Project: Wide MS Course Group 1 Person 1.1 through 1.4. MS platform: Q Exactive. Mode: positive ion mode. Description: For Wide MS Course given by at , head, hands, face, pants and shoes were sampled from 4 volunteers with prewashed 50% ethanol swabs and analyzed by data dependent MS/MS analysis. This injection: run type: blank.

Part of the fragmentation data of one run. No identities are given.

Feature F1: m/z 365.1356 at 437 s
ms2 = [(365.135, 100), (184.890, 5), (110.072, 4), (90.978, 3), (109.104, 3)]

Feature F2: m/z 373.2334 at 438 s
ms2 = [(327.226, 100), (90.977, 76), (373.239, 27), (328.236, 26), (327.193, 9), (343.939, 5), (293.367, 4), (294.284, 4), (225.979, 4), (184.909, 4)]

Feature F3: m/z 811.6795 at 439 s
ms2 = [(811.678, 100), (117.092, 12), (81.071, 8), (569.877, 6), (321.326, 6), (135.118, 6), (383.306, 6), (121.104, 6), (89.061, 5), (700.908, 5), (574.935, 5), (189.118, 5), (127.888, 5), (86.088, 5), (83.087, 5)]

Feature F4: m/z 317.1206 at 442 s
ms2 = [(317.120, 100), (80.949, 20), (82.946, 10), (90.978, 9), (149.061, 3), (135.093, 2), (110.072, 2), (314.893, 2), (97.077, 2), (248.792, 2), (300.788, 2), (169.082, 2), (188.176, 2)]

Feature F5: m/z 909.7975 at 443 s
ms2 = [(909.787, 100), (656.558, 7), (606.548, 6), (715.950, 6), (169.072, 5)]

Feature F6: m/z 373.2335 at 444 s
ms2 = [(327.227, 100), (90.977, 58), (373.234, 26), (328.231, 25), (80.949, 4), (171.083, 4), (86.008, 3), (109.103, 3), (75.896, 3)]

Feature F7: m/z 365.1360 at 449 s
ms2 = [(365.135, 100), (303.235, 10), (184.891, 5), (110.073, 4), (162.999, 4), (299.126, 4), (109.102, 3), (202.111, 3)]

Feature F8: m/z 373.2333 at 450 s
ms2 = [(327.227, 100), (90.977, 79), (328.236, 24), (373.237, 22), (328.197, 6), (329.245, 5), (346.971, 3), (224.877, 3), (315.195, 3), (120.834, 3), (91.020, 3)]

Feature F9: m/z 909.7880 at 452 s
ms2 = [(909.785, 100), (95.087, 12), (81.071, 10), (628.545, 10), (849.875, 8), (838.036, 7), (292.744, 7), (246.877, 6), (180.893, 6), (369.929, 6), (110.074, 5)]

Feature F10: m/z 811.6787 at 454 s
ms2 = [(811.680, 100), (135.119, 5), (121.103, 5), (95.087, 5), (172.892, 4), (316.798, 4), (123.118, 4), (81.071, 4), (83.074, 4)]

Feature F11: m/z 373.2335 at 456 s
ms2 = [(327.227, 100), (90.977, 59), (373.238, 21), (328.231, 19), (327.193, 5), (85.078, 3), (231.889, 3), (109.016, 3), (147.180, 2), (97.881, 2)]

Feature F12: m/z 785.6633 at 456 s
ms2 = [(785.663, 100), (95.087, 8), (109.103, 6), (124.088, 5), (408.214, 4), (81.071, 4), (764.578, 4), (288.922, 3), (90.059, 3)]

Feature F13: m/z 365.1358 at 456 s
ms2 = [(365.136, 100), (303.236, 6), (184.892, 6), (90.978, 6), (112.088, 4), (135.117, 4), (242.113, 4), (217.117, 4), (243.103, 3), (99.046, 3), (319.230, 3), (85.077, 3)]

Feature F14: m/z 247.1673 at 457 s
ms2 = [(161.082, 100), (124.087, 100), (179.093, 91), (137.082, 71), (220.123, 27), (247.167, 21), (205.123, 15), (110.073, 14), (112.089, 14), (207.091, 14), (95.062, 13), (189.116, 12), (202.112, 11), (165.079, 10), (165.116, 10), (163.100, 10), (148.088, 10), (136.089, 9), (98.073, 9), (149.084, 8), (122.072, 8), (204.127, 5), (111.093, 5), (120.057, 5), (134.072, 5), (97.077, 5), (164.120, 4), (205.147, 4)]

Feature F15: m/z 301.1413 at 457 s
ms2 = [(301.145, 100), (110.073, 10), (80.949, 8), (97.077, 8), (107.023, 7), (90.978, 7), (261.190, 7), (150.104, 7), (111.081, 6), (233.079, 6), (193.901, 6)]

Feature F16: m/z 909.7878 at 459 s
ms2 = [(909.784, 100), (625.527, 8), (81.071, 6), (94.114, 6), (303.355, 6)]

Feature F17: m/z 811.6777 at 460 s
ms2 = [(811.679, 100), (97.102, 5), (86.939, 4), (121.102, 4), (487.409, 4), (421.935, 4), (97.095, 4), (95.087, 4), (124.051, 4)]

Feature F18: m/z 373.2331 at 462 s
ms2 = [(327.227, 100), (90.977, 61), (328.229, 23), (373.238, 21), (327.192, 6), (80.949, 3), (329.240, 3), (338.309, 3), (226.017, 2)]

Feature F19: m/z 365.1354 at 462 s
ms2 = [(365.136, 100), (184.891, 12), (90.978, 10), (110.072, 7), (163.000, 4), (85.077, 4), (216.102, 3), (125.101, 3), (87.093, 3), (88.071, 2)]

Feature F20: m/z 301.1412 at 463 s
ms2 = [(301.145, 100), (80.949, 25), (240.236, 24), (90.978, 13), (107.968, 8), (111.093, 8), (218.143, 6), (175.148, 6), (88.077, 5)]

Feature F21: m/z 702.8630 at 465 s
ms2 = [(226.951, 100), (158.964, 49), (90.977, 37), (362.926, 19), (294.939, 6), (430.913, 5), (227.955, 4)]

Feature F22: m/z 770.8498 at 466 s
ms2 = [(226.951, 100), (158.964, 44), (90.977, 36), (362.926, 23), (430.913, 11), (294.939, 5), (227.955, 4), (216.926, 2)]

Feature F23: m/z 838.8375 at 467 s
ms2 = [(226.951, 100), (158.964, 43), (90.978, 31), (362.926, 29), (430.913, 20), (294.940, 5), (216.926, 4), (498.910, 3), (227.958, 3)]

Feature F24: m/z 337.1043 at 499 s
ms2 = [(337.104, 100), (315.891, 14), (253.150, 3), (204.763, 3), (105.036, 2)]

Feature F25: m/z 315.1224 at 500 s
ms2 = [(149.060, 100), (105.035, 17), (150.063, 11)]

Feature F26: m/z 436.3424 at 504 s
ms2 = [(149.023, 100), (167.036, 20), (150.029, 14), (286.985, 3), (105.121, 3)]

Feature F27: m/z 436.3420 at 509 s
ms2 = [(149.023, 100), (167.036, 14), (150.029, 10), (304.200, 3), (248.902, 3)]

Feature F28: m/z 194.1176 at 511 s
ms2 = [(194.121, 100), (135.046, 50), (170.976, 12), (89.061, 6), (141.973, 6), (107.051, 5), (172.955, 5), (136.050, 5), (142.980, 4), (188.925, 3), (109.960, 3), (149.964, 2), (113.965, 2), (190.966, 2), (82.935, 2), (172.980, 2), (147.959, 2), (133.088, 2), (118.956, 2), (125.966, 2), (131.953, 1), (149.062, 1)]

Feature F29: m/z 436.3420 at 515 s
ms2 = [(149.025, 100), (167.036, 17), (150.029, 13), (152.902, 3), (167.024, 3), (94.005, 3), (244.078, 3), (238.155, 3)]

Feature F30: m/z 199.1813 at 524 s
ms2 = [(128.951, 100), (146.961, 70), (140.047, 40), (158.963, 36), (199.180, 35), (194.943, 29), (135.945, 29), (153.958, 24), (155.975, 24), (100.076, 23), (177.959, 20), (176.985, 15), (88.969, 14), (131.976, 13), (95.051, 12), (114.973, 12), (125.963, 12), (113.965, 10), (125.004, 10), (107.952, 9), (90.949, 9), (159.971, 8), (155.072, 8), (156.984, 8), (176.972, 7), (181.088, 5), (132.960, 4), (95.087, 4)]

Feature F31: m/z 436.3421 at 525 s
ms2 = [(149.023, 100), (167.036, 17), (150.028, 10), (133.882, 3), (77.079, 3), (219.774, 3), (138.884, 3)]
